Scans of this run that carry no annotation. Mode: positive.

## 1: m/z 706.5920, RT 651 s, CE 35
strong (>30%): 532.898 622.780
medium (5-30%): 512.844 528.826 530.627 546.765 548.635 549.784 621.958 638.895 654.873
weak (<5%): 212.921 216.962 374.930 390.906 514.969 522.783 531.863 560.417 570.787

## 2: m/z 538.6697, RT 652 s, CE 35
strong (>30%): 454.749
medium (5-30%): 470.686

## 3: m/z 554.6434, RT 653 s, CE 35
strong (>30%): 470.656

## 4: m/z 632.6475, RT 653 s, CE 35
strong (>30%): 548.587
medium (5-30%): 464.719 546.801 564.830 585.942 589.687
weak (<5%): 380.886 496.877 563.871 590.673

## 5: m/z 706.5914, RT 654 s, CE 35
strong (>30%): 530.884 532.829 622.704
medium (5-30%): 215.028 356.805 386.945 512.908 528.942 531.928 548.730 565.795 638.670
weak (<5%): 213.051 522.969 546.808 549.521 564.829 644.982

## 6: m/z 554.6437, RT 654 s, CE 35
strong (>30%): 470.690

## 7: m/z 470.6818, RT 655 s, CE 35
strong (>30%): 386.797

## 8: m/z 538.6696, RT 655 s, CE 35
strong (>30%): 454.743
medium (5-30%): 470.743

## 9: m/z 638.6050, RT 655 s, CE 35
strong (>30%): 554.626
medium (5-30%): 470.696
weak (<5%): 595.651 596.658

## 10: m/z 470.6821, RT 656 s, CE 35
strong (>30%): 386.791

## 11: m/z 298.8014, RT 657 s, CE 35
strong (>30%): 214.793
medium (5-30%): 212.839

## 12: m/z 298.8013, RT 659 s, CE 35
strong (>30%): 214.820
medium (5-30%): 212.828

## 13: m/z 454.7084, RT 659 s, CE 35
strong (>30%): 370.827
medium (5-30%): 386.781

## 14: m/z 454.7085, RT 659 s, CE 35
strong (>30%): 370.794
medium (5-30%): 386.803

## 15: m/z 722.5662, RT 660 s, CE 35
strong (>30%): 546.735 548.776 638.670
medium (5-30%): 528.741 544.808 554.762 562.883
weak (<5%): 374.873 386.991 549.828 564.989 655.052 680.114 680.774

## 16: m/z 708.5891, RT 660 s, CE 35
strong (>30%): 623.868 624.653
medium (5-30%): 514.685 532.674 621.997 622.620 666.783 673.149
weak (<5%): 214.795 222.887 512.960 524.894 530.726 535.044 540.990 665.961 667.463

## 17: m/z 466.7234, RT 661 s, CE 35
strong (>30%): 382.737
medium (5-30%): 380.790

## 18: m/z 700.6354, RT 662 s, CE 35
strong (>30%): 616.500
medium (5-30%): 532.651 614.746
weak (<5%): 296.737 448.817 528.193 531.013 544.659 548.822 632.634 658.095

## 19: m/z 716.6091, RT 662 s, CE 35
strong (>30%): 631.997 632.693
medium (5-30%): 291.205 548.605 630.968 670.138 673.142 675.061 686.791 697.701 699.182
weak (<5%): 494.972 537.089 552.941 560.864 580.882 625.965 648.974

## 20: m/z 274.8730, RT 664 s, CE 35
strong (>30%): 122.848 190.895 206.837

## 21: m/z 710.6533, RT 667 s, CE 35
strong (>30%): 542.790 625.948 626.634
medium (5-30%): 458.713 541.968 544.525 604.747 620.834 667.874
weak (<5%): 412.015 413.011 454.135 483.027 520.603 539.961 576.893 591.122 600.164 627.339 642.329 649.118 653.549 663.872 676.691 682.941

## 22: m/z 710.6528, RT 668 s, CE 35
strong (>30%): 542.800 625.927
medium (5-30%): 292.970 323.006 458.442 460.888 542.197 578.839 581.080 604.485 623.693 624.780 626.766
weak (<5%): 294.212 411.299 484.944 549.092 574.134 574.900 590.580 612.941 633.756 692.870

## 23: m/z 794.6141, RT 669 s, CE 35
strong (>30%): 542.565 626.631 710.368
medium (5-30%): 512.940 593.694 594.904 631.992 633.028 634.916 662.163 692.946 708.179 709.151 711.019 720.081 726.702
weak (<5%): 290.743 543.176 557.730 559.126 560.841 638.326 651.208 747.661 749.343 751.801

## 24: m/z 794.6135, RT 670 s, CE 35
strong (>30%): 542.637 626.549 710.352
medium (5-30%): 290.715 513.145 639.235 658.286 664.666 692.866 752.004 763.345
weak (<5%): 356.952 376.743 457.964 458.689 540.872 568.895 593.738 628.610 632.838 644.818 652.010 711.176 748.524

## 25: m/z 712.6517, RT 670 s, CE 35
strong (>30%): 542.667 544.574 628.141 628.797
medium (5-30%): 458.717 460.789 546.884 606.088 606.780 626.990 666.553 677.750
weak (<5%): 294.842 396.953 468.224 543.652 582.460 592.493 597.147 614.010 650.678

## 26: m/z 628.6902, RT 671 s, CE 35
strong (>30%): 543.279 544.119 544.794
medium (5-30%): 458.083 459.147 460.064 460.892 462.119 522.665
weak (<5%): 475.068 492.110 569.069 582.901

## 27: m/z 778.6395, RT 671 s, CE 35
strong (>30%): 610.875 694.217 694.953
medium (5-30%): 290.757 442.322 457.719 526.442 542.551 570.069 577.660 607.512 616.780 636.195 646.152 663.209 664.102 675.715 692.822 733.124 735.747 737.006 760.974
weak (<5%): 496.751

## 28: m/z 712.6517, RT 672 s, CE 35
strong (>30%): 544.501 628.788
medium (5-30%): 458.843 460.681 542.798 606.610 625.890 628.020 640.662
weak (<5%): 292.797 491.309 568.609 648.173 652.753 665.492 666.306 694.202

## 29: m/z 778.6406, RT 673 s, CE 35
strong (>30%): 526.657 542.740 694.491
medium (5-30%): 374.432 442.823 610.560 616.874 646.033 693.834 713.877 732.475
weak (<5%): 458.748 552.770 578.287 580.107 608.747 676.754 692.630 710.696 752.686

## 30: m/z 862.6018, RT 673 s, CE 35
strong (>30%): 778.507
medium (5-30%): 542.327 564.356 626.911 691.879 694.487 695.101 710.444 776.685 777.745 816.421
weak (<5%): 526.265 607.894 608.848 610.466 617.910 618.782 641.109 692.587 693.826 756.077 802.475 844.892

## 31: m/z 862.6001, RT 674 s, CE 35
strong (>30%): 776.285 778.266
medium (5-30%): 526.394 608.707 610.454 617.914 618.764 691.751 694.214 779.053 819.995
weak (<5%): 472.656 542.583 558.814 631.868 698.794 710.383

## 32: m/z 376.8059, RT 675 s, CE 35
strong (>30%): 292.907 359.088
medium (5-30%): 212.893 214.906 256.971 268.961 286.932 288.907 290.733 292.257 315.933 317.036 341.123 352.838
weak (<5%): 314.996 321.075 336.896 358.313

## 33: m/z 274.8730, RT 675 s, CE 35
strong (>30%): 122.868 190.912 206.843

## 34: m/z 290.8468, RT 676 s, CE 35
strong (>30%): 206.847
weak (<5%): 122.883

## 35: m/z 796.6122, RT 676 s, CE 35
strong (>30%): 712.629 750.636
medium (5-30%): 544.728 628.429 629.050 710.564 754.686
weak (<5%): 292.775 374.911 460.662 581.990 664.587 666.983 670.868 739.864

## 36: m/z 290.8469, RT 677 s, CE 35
strong (>30%): 206.827
weak (<5%): 122.922

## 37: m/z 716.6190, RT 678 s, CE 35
strong (>30%): 632.548 670.611
medium (5-30%): 548.498 586.508 630.663 669.910 674.710 697.876 698.649
weak (<5%): 674.058 689.081 693.386

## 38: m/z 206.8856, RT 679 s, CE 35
strong (>30%): 122.841

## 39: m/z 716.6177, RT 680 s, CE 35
strong (>30%): 632.730 670.602
medium (5-30%): 586.576 632.094 674.738 698.755
weak (<5%): 542.843 548.761 630.796 673.798 693.825 698.048 707.865

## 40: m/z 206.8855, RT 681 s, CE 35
strong (>30%): 122.806

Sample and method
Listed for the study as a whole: Petroselinum crispum, blank sample
Mass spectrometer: LTQ-FT (Thermo Fisher Scientific)
Sample: treatment: cultivation shelf grown; organism: Petroselinum crispum; tissue: root; cultivar: Paramount
Dataset: LC-MS analysis of parsley
